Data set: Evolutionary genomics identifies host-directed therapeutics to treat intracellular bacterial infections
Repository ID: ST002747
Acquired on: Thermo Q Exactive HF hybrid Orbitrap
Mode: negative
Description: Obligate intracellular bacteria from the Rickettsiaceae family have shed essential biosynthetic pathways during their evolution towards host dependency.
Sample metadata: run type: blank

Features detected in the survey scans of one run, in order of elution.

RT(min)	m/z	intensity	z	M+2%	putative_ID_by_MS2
6.17	829.3741	3.5e5	-	-
6.25	605.4796	5.7e5	1	-
6.25	591.4637	3.2e5	1	-
6.33	325.1841	1.1e6	1	7	C18H29O3S-
6.33	700.5297	8.4e5	1	14
6.33	297.1527	3.7e5	1	-
6.33	339.1997	5.7e5	1	-
6.33	367.3580	3.9e5	-	-
6.34	818.3099	4.9e6	1	8
6.34	821.2843	2.8e6	1	7
6.34	794.2651	2.2e6	1	32
6.34	727.6654	1.4e6	1	19
6.34	804.2940	1.3e6	1	8
6.34	311.1686	1.1e6	1	-
6.34	750.5453	7.6e5	1	-
6.35	395.3892	2.3e7	1	4
6.35	265.1479	1.0e6	1	-
6.35	1154.6846	5.1e5	1	-
6.35	801.2944	5.1e5	1	-
6.35	481.3305	4.0e5	-	-
6.35	477.3924	3.4e5	1	-
6.39	674.3502	7.0e5	1	-
6.40	737.3456	3.4e5	-	-
6.45	829.3740	3.8e5	-	-
6.46	751.3619	1.0e6	1	-
6.46	748.3876	3.7e5	1	-
6.61	695.5476	5.3e5	1	-
6.61	706.5562	4.5e5	-	-
6.61	433.3353	4.4e5	1	-
6.61	312.1720	3.2e5	-	-
6.62	701.5123	3.6e5	1	-
6.63	741.3213	1.8e7	1	9
6.63	265.1479	1.5e6	-	-
6.63	615.5397	1.4e6	-	-
6.63	491.3596	1.3e6	1	-
6.63	339.1997	1.0e6	-	-
6.63	474.4034	8.0e5	1	-
6.63	395.3892	7.3e5	1	-
6.63	367.3579	7.1e5	1	-
6.63	331.2672	5.6e5	1	-
6.63	297.1528	5.3e5	-	-
6.63	419.3197	5.3e5	-	-
6.63	381.3737	4.8e5	1	-
6.63	309.1740	4.7e5	-	-
6.63	788.5460	4.6e5	1	-
6.63	699.4982	4.4e5	-	-
6.63	481.3307	4.0e5	-	-
6.63	294.1791	3.8e5	-	-
6.63	666.5106	3.4e5	1	-
6.63	819.6404	3.2e5	-	-
6.64	391.2886	1.8e7	1	3
6.64	377.2728	6.9e6	1	3
6.64	505.3754	2.6e6	1	11
6.64	311.1686	1.7e6	-	-
6.64	409.4050	1.0e6	1	-
6.64	673.4817	8.6e5	1	-	PA 34:1, C37H71O8P [M-H]-
6.64	527.4473	4.4e5	-	-
6.64	283.2641	6.7e6	1	2
6.64	724.3311	3.9e6	1	11
6.64	714.3022	3.8e6	1	37
6.64	325.1841	1.5e6	1	-	C18H29O3S-
6.64	367.2439	1.1e6	1	38
6.64	721.3313	8.8e5	1	-
6.64	705.5528	8.6e5	-	-
6.64	529.4631	5.6e5	1	-
6.64	464.3306	5.0e5	-	-
6.64	691.5387	3.1e5	-	-
6.65	738.3469	8.1e6	1	10
6.65	587.5084	8.5e5	1	-
6.65	616.5427	6.3e5	1	-
6.66	232.9243	3.8e5	-	-
6.66	744.5562	2.6e6	1	12
6.67	301.7927	6.4e5	-	-
6.67	826.3997	5.4e5	1	-
6.67	812.3838	3.7e5	-	-
6.68	488.3781	3.4e5	1	-
6.71	751.3620	1.0e6	1	12
6.71	829.3741	9.1e5	1	13
6.78	813.3791	3.9e5	1	-
6.84	755.3366	1.0e6	1	10
6.85	692.3409	2.3e7	1	8
6.90	857.4050	4.0e5	1	-
6.90	677.5440	3.3e5	-	-
6.92	624.5772	7.9e5	-	-
6.92	606.5585	4.2e5	-	-
6.92	599.5295	1.4e6	1	37
6.92	609.5581	1.3e6	1	9
6.92	801.3425	8.2e5	1	15
6.92	921.2782	5.3e5	1	-
6.92	758.4276	4.1e5	1	-
6.92	918.3036	4.0e5	1	-
6.93	626.5484	8.1e6	1	9
6.94	623.5739	1.8e6	-	-
6.94	529.4628	6.8e6	1	7
6.94	647.5873	5.4e5	1	-
6.94	723.5359	4.7e5	1	-
7.14	703.3854	4.4e5	-	-
7.15	449.3124	8.4e5	1	-
7.15	473.3999	1.7e6	1	-
7.15	609.5578	5.7e5	-	-
